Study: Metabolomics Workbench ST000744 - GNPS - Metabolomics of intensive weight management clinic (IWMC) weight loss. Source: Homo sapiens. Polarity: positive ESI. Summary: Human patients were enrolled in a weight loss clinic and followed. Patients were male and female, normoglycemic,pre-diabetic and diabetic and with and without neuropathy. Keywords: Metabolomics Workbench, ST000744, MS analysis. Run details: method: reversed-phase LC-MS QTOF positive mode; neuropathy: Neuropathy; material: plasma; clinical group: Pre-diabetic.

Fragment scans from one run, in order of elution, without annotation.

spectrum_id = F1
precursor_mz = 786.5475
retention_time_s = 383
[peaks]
1. 125.000 <5>
2. 184.073 <100>
3. 185.076 <53>
4. 186.078 <26>
5. 784.084 <13>

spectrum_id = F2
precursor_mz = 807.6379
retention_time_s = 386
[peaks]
1. 146.980 <6>
2. 184.073 <95>
3. 602.526 <14>
4. 623.502 <12>
5. 624.505 <77>
6. 747.495 <12>
7. 748.499 <100>
8. 784.586 <13>

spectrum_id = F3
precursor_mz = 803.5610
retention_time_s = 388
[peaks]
1. 184.075 <6>
2. 185.077 <2>
3. 219.176 <1>
4. 478.333 <6>
5. 502.329 <2>
6. 503.297 <1>
7. 504.342 <1>
8. 528.346 <7>
9. 601.498 <1>
10. 601.528 <3>
11. 675.428 <1>
12. 675.447 <1>
13. 763.458 <1>
14. 784.593 <1>
15. 784.632 <1>
16. 785.645 <1>
17. 786.575 <1>
18. 803.566 <100>

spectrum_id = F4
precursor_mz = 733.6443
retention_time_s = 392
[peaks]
1. 124.999 <3>
2. 184.073 <100>
3. 185.076 <39>
4. 186.077 <16>
5. 715.606 <7>
6. 731.275 <3>

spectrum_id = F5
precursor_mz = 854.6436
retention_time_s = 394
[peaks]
1. 184.072 <12>
2. 796.589 <100>
3. 854.642 <41>

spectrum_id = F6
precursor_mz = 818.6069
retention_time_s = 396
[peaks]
1. 184.073 <18>
2. 760.590 <36>
3. 818.611 <100>

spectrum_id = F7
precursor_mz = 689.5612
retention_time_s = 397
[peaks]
1. 184.076 <8>
2. 236.237 <3>
3. 264.267 <6>
4. 530.535 <29>
5. 548.543 <95>
6. 628.516 <3>
7. 671.520 <2>
8. 671.560 <16>
9. 689.563 <100>

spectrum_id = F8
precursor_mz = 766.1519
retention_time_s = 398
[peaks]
1. 184.072 <24>
2. 341.306 <3>
3. 625.521 <100>
4. 707.497 <2>
5. 760.588 <4>

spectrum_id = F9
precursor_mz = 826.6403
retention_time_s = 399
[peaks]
1. 184.072 <18>
2. 185.074 <2>
3. 264.268 <1>
4. 646.606 <1>
5. 685.556 <2>
6. 766.587 <5>
7. 768.584 <59>
8. 808.648 <5>
9. 826.648 <100>

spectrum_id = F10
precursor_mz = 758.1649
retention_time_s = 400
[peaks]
1. 125.000 <3>
2. 184.073 <100>
3. 185.076 <11>
4. 740.618 <4>

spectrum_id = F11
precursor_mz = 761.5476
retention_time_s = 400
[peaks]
1. 86.097 <5>
2. 125.000 <11>
3. 166.063 <2>
4. 184.073 <100>
5. 184.857 <7>
6. 184.961 <6>
7. 185.075 <42>
8. 496.341 <4>
9. 497.345 <6>
10. 505.349 <3>
11. 578.523 <3>
12. 759.164 <24>

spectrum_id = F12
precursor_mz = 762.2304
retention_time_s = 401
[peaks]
1. 86.098 <3>
2. 125.000 <7>
3. 184.073 <100>
4. 185.076 <42>
5. 186.078 <18>
6. 760.161 <7>

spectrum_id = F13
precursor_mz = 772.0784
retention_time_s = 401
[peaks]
1. 146.980 <2>
2. 184.073 <79>
3. 185.076 <6>
4. 504.346 <3>
5. 599.503 <9>
6. 600.509 <6>
7. 723.499 <14>
8. 724.501 <9>
9. 760.589 <100>
10. 761.589 <92>
11. 762.593 <4>
12. 772.080 <24>

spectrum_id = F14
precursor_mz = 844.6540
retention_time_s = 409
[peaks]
1. 184.073 <11>
2. 786.605 <100>
3. 844.651 <31>

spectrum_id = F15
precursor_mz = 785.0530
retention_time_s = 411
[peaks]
1. 124.999 <2>
2. 184.074 <100>
3. 185.077 <11>

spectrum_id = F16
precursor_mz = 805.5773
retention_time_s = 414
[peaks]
1. 184.073 <12>
2. 185.075 <3>
3. 186.078 <1>
4. 502.331 <8>
5. 504.318 <1>
6. 506.367 <6>
7. 603.537 <4>
8. 622.549 <1>
9. 663.437 <3>
10. 664.261 <1>
11. 665.452 <1>
12. 718.585 <2>
13. 746.550 <2>
14. 782.583 <1>
15. 786.611 <2>
16. 787.654 <1>
17. 803.123 <1>
18. 805.577 <100>

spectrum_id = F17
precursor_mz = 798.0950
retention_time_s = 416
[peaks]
1. 125.000 <2>
2. 184.073 <100>
3. 185.076 <8>
4. 625.523 <4>
5. 626.522 <4>
6. 749.507 <6>
7. 750.501 <3>
8. 786.604 <32>
9. 787.607 <30>
10. 798.087 <13>

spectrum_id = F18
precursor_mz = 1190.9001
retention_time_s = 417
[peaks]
1. 184.075 <14>
2. 259.160 <3>
3. 502.328 <3>
4. 749.510 <4>
5. 774.613 <13>
6. 775.614 <15>
7. 786.608 <98>
8. 787.602 <46>
9. 788.595 <11>
10. 804.564 <7>
11. 808.583 <100>
12. 809.569 <18>
13. 809.601 <44>
14. 810.589 <6>
15. 810.605 <9>
16. 811.631 <2>
17. 832.553 <6>
18. 832.594 <3>

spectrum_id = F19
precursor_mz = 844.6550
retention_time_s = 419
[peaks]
1. 184.073 <11>
2. 786.605 <100>
3. 844.651 <31>

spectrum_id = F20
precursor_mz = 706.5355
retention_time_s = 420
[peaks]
1. 184.073 <10>
2. 283.256 <2>
3. 361.272 <5>
4. 385.274 <9>
5. 565.523 <79>
6. 671.499 <3>
7. 689.509 <2>
8. 706.544 <100>

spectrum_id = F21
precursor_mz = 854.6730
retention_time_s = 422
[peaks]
1. 184.073 <13>
2. 796.623 <100>

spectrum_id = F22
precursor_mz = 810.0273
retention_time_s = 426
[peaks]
1. 184.073 <100>
2. 626.573 <2>
3. 750.514 <2>
4. 750.554 <3>
5. 784.589 <2>

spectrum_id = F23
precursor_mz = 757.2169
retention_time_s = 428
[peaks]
1. 184.074 <100>
2. 614.545 <2>
3. 614.560 <7>
4. 616.572 <16>
5. 698.525 <14>

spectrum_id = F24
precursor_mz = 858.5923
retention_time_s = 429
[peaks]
1. 184.074 <10>
2. 675.540 <8>
3. 799.531 <12>
4. 800.623 <100>

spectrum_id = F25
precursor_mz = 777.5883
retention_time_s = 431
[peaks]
1. 184.073 <9>
2. 294.315 <4>
3. 295.320 <3>
4. 307.302 <4>
5. 385.275 <85>
6. 386.279 <100>
7. 392.294 <46>
8. 393.297 <37>
9. 508.286 <5>
10. 509.285 <8>
11. 636.547 <49>
12. 759.546 <5>
13. 762.609 <3>
14. 775.089 <3>

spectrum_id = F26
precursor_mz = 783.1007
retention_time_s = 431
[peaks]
1. 184.073 <100>
2. 185.077 <9>
3. 598.559 <8>
4. 599.557 <29>
5. 600.568 <11>
6. 641.552 <7>
7. 642.556 <17>
8. 722.541 <4>
9. 722.568 <5>
10. 723.548 <46>
11. 724.555 <27>
12. 762.603 <7>

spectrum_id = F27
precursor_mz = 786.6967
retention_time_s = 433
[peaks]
1. 86.097 <2>
2. 125.000 <6>
3. 184.073 <100>
4. 185.076 <41>
5. 768.648 <18>
6. 784.147 <10>

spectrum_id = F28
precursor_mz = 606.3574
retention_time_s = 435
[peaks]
1. 215.143 <18>
2. 216.146 <16>
3. 223.051 <43>
4. 224.055 <23>
5. 241.063 <13>
6. 271.206 <37>
7. 272.209 <49>
8. 279.115 <100>
9. 280.118 <88>
10. 297.125 <18>
11. 298.129 <17>
12. 335.178 <73>
13. 336.181 <92>
14. 343.086 <16>
15. 344.090 <13>
16. 494.194 <24>
17. 550.257 <39>
18. 604.387 <10>

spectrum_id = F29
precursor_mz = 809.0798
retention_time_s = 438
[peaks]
1. 184.073 <98>
2. 185.075 <8>
3. 624.575 <22>
4. 625.573 <64>
5. 626.576 <27>
6. 667.564 <5>
7. 668.572 <17>
8. 721.576 <5>
9. 748.542 <4>
10. 748.572 <16>
11. 749.569 <100>
12. 750.576 <51>
13. 751.540 <5>
14. 784.595 <8>
15. 785.657 <5>
16. 788.593 <4>
17. 788.625 <5>
18. 806.084 <4>

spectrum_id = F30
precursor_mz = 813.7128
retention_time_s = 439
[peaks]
1. 124.999 <4>
2. 184.073 <100>
3. 185.076 <42>
4. 186.077 <15>
5. 795.668 <10>
6. 811.076 <6>

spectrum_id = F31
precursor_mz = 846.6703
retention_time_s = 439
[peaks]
1. 184.073 <12>
2. 788.619 <100>

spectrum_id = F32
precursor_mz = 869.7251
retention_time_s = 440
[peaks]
1. 184.073 <15>
2. 811.591 <4>
3. 811.672 <100>
4. 869.722 <21>

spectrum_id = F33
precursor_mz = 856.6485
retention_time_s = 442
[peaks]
1. 184.073 <10>
2. 796.651 <1>
3. 797.538 <1>
4. 797.628 <1>
5. 798.634 <16>
6. 856.647 <100>

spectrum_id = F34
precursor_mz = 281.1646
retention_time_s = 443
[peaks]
1. 93.035 <2>
2. 121.027 <4>
3. 122.030 <5>
4. 123.033 <5>
5. 149.022 <65>
6. 150.027 <82>
7. 151.029 <100>
8. 205.089 <5>
9. 206.090 <8>
10. 207.089 <18>
11. 281.167 <19>

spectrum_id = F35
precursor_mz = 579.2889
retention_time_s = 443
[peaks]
1. 301.140 <100>
2. 579.296 <14>

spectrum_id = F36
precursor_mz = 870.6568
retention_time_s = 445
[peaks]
1. 184.074 <9>
2. 687.576 <4>
3. 811.567 <16>
4. 811.670 <3>
5. 812.645 <100>

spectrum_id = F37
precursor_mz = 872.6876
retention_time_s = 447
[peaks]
1. 184.072 <11>
2. 814.635 <100>

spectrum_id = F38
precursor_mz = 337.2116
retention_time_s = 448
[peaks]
1. 59.063 <100>
2. 279.093 <5>
3. 337.212 <63>

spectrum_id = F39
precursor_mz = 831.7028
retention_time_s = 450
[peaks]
1. 184.073 <22>
2. 773.657 <50>
3. 831.695 <100>

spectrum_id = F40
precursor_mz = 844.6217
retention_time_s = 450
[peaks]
1. 184.072 <6>
2. 369.348 <1>
3. 661.556 <3>
4. 664.622 <6>
5. 682.638 <16>
6. 785.550 <15>
7. 786.607 <53>
8. 844.627 <100>

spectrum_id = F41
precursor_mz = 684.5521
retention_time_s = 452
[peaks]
1. 293.225 <10>
2. 339.289 <86>
3. 363.292 <10>
4. 385.275 <18>
5. 495.281 <7>
6. 497.269 <7>
7. 498.275 <13>
8. 499.279 <7>
9. 551.347 <9>
10. 553.336 <7>
11. 554.352 <12>
12. 555.351 <10>
13. 607.392 <14>
14. 611.411 <30>
15. 649.524 <26>
16. 663.461 <11>
17. 667.473 <100>
18. 667.519 <39>

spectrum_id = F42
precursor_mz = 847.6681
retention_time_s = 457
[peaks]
1. 184.072 <17>
2. 185.075 <3>
3. 642.603 <3>
4. 664.607 <14>
5. 787.571 <5>
6. 788.587 <44>
7. 788.647 <2>
8. 788.686 <8>
9. 789.617 <25>
10. 789.674 <100>

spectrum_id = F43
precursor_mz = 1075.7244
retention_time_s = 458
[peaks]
1. 355.075 <3>
2. 356.069 <5>
3. 357.052 <2>
4. 373.102 <3>
5. 413.261 <16>
6. 413.287 <5>
7. 431.100 <8>
8. 685.440 <100>
9. 1015.652 <11>
10. 1040.269 <7>

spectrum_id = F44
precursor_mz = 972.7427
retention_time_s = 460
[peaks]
1. 264.267 <8>
2. 612.615 <9>
3. 630.622 <62>
4. 648.636 <12>
5. 792.665 <3>
6. 810.688 <3>
7. 954.731 <73>
8. 972.745 <100>

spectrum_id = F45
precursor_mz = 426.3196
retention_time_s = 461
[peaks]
1. 57.072 <1>
2. 162.947 <16>
3. 166.061 <1>
4. 180.959 <1>
5. 222.015 <2>
6. 240.034 <4>
7. 264.265 <8>
8. 264.284 <3>
9. 265.271 <2>
10. 366.368 <1>
11. 402.308 <1>
12. 417.298 <2>
13. 417.328 <10>
14. 417.819 <5>
15. 426.319 <100>

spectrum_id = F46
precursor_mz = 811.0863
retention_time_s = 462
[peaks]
1. 184.072 <19>
2. 626.570 <3>
3. 626.593 <9>
4. 627.592 <58>
5. 628.593 <11>
6. 750.588 <11>
7. 751.585 <100>
8. 752.593 <24>
9. 787.670 <3>

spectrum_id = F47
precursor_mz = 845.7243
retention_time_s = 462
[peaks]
1. 184.073 <16>
2. 787.671 <100>
3. 845.725 <21>

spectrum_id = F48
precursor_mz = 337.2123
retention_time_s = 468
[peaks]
1. 59.062 <100>
2. 194.124 <2>
3. 279.091 <10>
4. 337.210 <70>

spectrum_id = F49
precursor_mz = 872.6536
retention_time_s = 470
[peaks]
1. 184.073 <13>
2. 813.578 <10>
3. 813.689 <6>
4. 814.691 <100>
5. 872.656 <51>

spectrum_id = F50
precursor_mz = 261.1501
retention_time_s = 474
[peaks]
1. 55.988 <9>
2. 98.974 <100>
3. 99.981 <28>
4. 99.988 <12>
5. 125.019 <13>
6. 139.999 <5>
7. 140.006 <14>
8. 158.995 <15>
9. 159.012 <15>
10. 159.032 <20>
11. 159.047 <5>
12. 219.115 <12>

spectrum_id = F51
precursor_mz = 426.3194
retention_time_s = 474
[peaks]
1. 88.112 <2>
2. 101.058 <1>
3. 162.948 <20>
4. 336.853 <8>
5. 417.310 <31>
6. 426.320 <100>

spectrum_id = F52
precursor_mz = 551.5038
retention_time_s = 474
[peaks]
1. 95.084 <1>
2. 133.062 <2>
3. 133.103 <1>
4. 137.134 <1>
5. 177.161 <1>
6. 191.138 <2>
7. 203.139 <2>
8. 203.182 <1>
9. 239.234 <1>
10. 255.213 <2>
11. 283.195 <1>
12. 347.266 <1>
13. 373.222 <1>
14. 383.149 <2>
15. 439.213 <1>
16. 471.364 <2>
17. 495.277 <2>
18. 551.503 <100>

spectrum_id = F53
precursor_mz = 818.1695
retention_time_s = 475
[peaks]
1. 184.072 <66>
2. 185.076 <13>
3. 186.078 <8>
4. 385.280 <4>
5. 655.634 <4>
6. 655.670 <4>
7. 656.652 <6>
8. 758.572 <5>
9. 759.539 <9>
10. 759.590 <5>
11. 760.589 <100>
12. 801.679 <12>
13. 811.694 <4>
14. 812.602 <7>
15. 812.688 <23>
16. 813.687 <9>
17. 816.060 <6>
18. 818.167 <9>

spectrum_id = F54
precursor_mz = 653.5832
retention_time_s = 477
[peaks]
1. 59.063 <28>
2. 102.123 <2>
3. 264.266 <4>
4. 265.276 <2>
5. 313.286 <1>
6. 327.287 <2>
7. 338.277 <1>
8. 353.265 <3>
9. 576.520 <3>
10. 577.516 <1>
11. 577.532 <2>
12. 577.563 <7>
13. 635.623 <25>
14. 653.591 <100>

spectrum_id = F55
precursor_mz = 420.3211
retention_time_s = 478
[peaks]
1. 149.025 <12>
2. 150.029 <4>
3. 162.945 <12>
4. 171.136 <3>
5. 222.021 <16>
6. 250.254 <11>
7. 264.260 <6>
8. 279.204 <3>
9. 313.001 <12>
10. 325.035 <3>
11. 325.053 <3>
12. 367.345 <4>
13. 385.255 <4>
14. 385.342 <7>
15. 403.166 <3>
16. 403.309 <5>
17. 411.319 <28>
18. 420.317 <100>

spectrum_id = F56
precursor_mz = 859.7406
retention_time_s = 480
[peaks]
1. 184.073 <15>
2. 801.688 <100>
3. 859.735 <24>

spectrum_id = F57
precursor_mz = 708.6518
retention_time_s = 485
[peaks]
1. 59.062 <8>
2. 88.078 <8>
3. 88.112 <52>
4. 262.249 <8>
5. 318.126 <8>
6. 430.242 <11>
7. 593.533 <7>
8. 602.601 <22>
9. 603.564 <10>
10. 603.588 <7>
11. 603.612 <16>
12. 607.397 <8>
13. 621.593 <11>
14. 621.618 <12>
15. 663.456 <19>
16. 667.241 <9>
17. 691.660 <10>
18. 708.655 <100>

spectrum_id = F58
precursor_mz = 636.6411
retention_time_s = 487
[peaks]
1. 59.061 <6>
2. 238.256 <2>
3. 250.253 <4>
4. 264.265 <42>
5. 282.276 <12>
6. 337.277 <6>
7. 339.294 <5>
8. 588.607 <4>
9. 600.598 <11>
10. 601.527 <12>
11. 601.580 <2>
12. 618.621 <100>
13. 619.525 <4>
14. 619.584 <2>
15. 619.630 <2>
16. 636.635 <86>

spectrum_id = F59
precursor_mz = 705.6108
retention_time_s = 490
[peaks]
1. 59.062 <100>
2. 60.065 <18>
3. 184.075 <70>
4. 418.326 <16>
5. 566.911 <56>

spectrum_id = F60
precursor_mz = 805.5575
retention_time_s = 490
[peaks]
1. 124.997 <5>
2. 143.152 <4>
3. 184.072 <71>
4. 185.076 <21>
5. 186.078 <3>
6. 414.281 <8>
7. 622.466 <5>
8. 622.501 <9>
9. 805.557 <100>

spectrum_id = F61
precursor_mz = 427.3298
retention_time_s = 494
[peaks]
1. 79.054 <1>
2. 93.071 <1>
3. 125.007 <2>
4. 139.112 <2>
5. 162.948 <12>
6. 185.115 <7>
7. 222.023 <4>
8. 240.037 <1>
9. 264.269 <11>
10. 308.200 <1>
11. 315.249 <2>
12. 322.212 <3>
13. 383.173 <2>
14. 406.334 <2>
15. 418.325 <23>
16. 427.330 <100>

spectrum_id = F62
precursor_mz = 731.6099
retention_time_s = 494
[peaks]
1. 184.073 <100>
2. 630.586 <17>

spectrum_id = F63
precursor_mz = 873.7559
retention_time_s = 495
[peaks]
1. 184.072 <13>
2. 815.704 <100>
3. 873.756 <22>

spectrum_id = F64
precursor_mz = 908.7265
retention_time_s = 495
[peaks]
1. 184.073 <10>
2. 301.140 <5>
3. 630.577 <71>
4. 837.677 <9>
5. 850.674 <94>
6. 853.642 <3>
7. 908.727 <100>

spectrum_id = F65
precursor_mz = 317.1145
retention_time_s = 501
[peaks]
1. 88.113 <1>
2. 128.954 <2>
3. 196.923 <2>
4. 196.978 <3>
5. 256.961 <10>
6. 258.250 <6>
7. 282.247 <1>
8. 317.117 <100>

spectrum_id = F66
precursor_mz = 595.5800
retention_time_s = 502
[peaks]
1. 59.064 <11>
2. 88.110 <1>
3. 301.138 <3>
4. 313.282 <3>
5. 317.117 <25>
6. 577.537 <3>
7. 578.540 <5>
8. 578.596 <3>
9. 595.583 <100>

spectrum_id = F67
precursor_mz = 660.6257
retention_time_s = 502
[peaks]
1. 250.264 <4>
2. 262.256 <17>
3. 264.274 <17>
4. 276.269 <2>
5. 276.279 <3>
6. 278.275 <9>
7. 278.296 <5>
8. 294.289 <2>
9. 612.628 <8>
10. 624.613 <14>
11. 642.621 <100>
12. 658.523 <4>

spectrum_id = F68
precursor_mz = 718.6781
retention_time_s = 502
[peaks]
1. 59.062 <3>
2. 71.059 <1>
3. 97.079 <1>
4. 184.077 <10>
5. 309.257 <3>
6. 311.294 <2>
7. 577.537 <7>
8. 617.610 <2>
9. 633.603 <1>
10. 642.638 <10>
11. 700.588 <2>
12. 718.687 <100>

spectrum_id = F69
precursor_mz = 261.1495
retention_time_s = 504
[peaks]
1. 98.975 <100>
2. 99.979 <15>
3. 139.999 <25>
4. 141.002 <5>
5. 159.032 <24>
6. 159.995 <10>
7. 160.036 <22>
8. 200.968 <16>
9. 204.175 <22>
10. 219.105 <23>

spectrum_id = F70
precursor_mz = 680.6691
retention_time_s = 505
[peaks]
1. 59.063 <15>
2. 264.269 <1>
3. 439.206 <2>
4. 495.267 <9>
5. 551.330 <11>
6. 604.607 <5>
7. 607.393 <16>
8. 662.649 <1>
9. 663.457 <52>
10. 678.497 <1>
11. 680.668 <100>

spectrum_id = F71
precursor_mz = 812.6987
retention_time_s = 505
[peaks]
1. 184.072 <44>
2. 264.268 <17>
3. 282.278 <3>
4. 614.615 <6>
5. 614.640 <4>
6. 616.655 <3>
7. 627.527 <4>
8. 627.550 <4>
9. 632.633 <37>
10. 650.655 <5>
11. 670.605 <3>
12. 671.630 <11>
13. 752.538 <3>
14. 752.606 <7>
15. 753.598 <3>
16. 777.710 <3>
17. 794.693 <100>
18. 810.062 <3>

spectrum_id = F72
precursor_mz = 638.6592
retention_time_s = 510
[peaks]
1. 59.061 <9>
2. 266.278 <5>
3. 279.112 <5>
4. 280.296 <25>
5. 298.314 <24>
6. 311.300 <9>
7. 339.294 <64>
8. 453.124 <11>
9. 509.169 <5>
10. 509.199 <14>
11. 565.253 <35>
12. 589.538 <7>
13. 602.610 <6>
14. 603.532 <66>
15. 620.633 <66>
16. 621.312 <100>
17. 621.578 <6>
18. 621.608 <15>

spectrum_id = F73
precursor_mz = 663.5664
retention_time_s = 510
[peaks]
1. 327.077 <3>
2. 369.350 <12>
3. 383.137 <4>
4. 439.203 <23>
5. 495.265 <81>
6. 551.326 <78>
7. 605.453 <2>
8. 607.392 <100>
9. 645.640 <11>

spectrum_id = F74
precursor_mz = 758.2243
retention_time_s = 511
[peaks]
1. 147.065 <1>
2. 184.073 <10>
3. 207.032 <1>
4. 221.084 <3>
5. 266.996 <1>
6. 281.051 <14>
7. 295.104 <1>
8. 326.969 <1>
9. 341.020 <6>
10. 355.071 <5>
11. 415.037 <4>
12. 429.092 <9>
13. 503.109 <12>
14. 741.189 <1>
15. 758.225 <100>
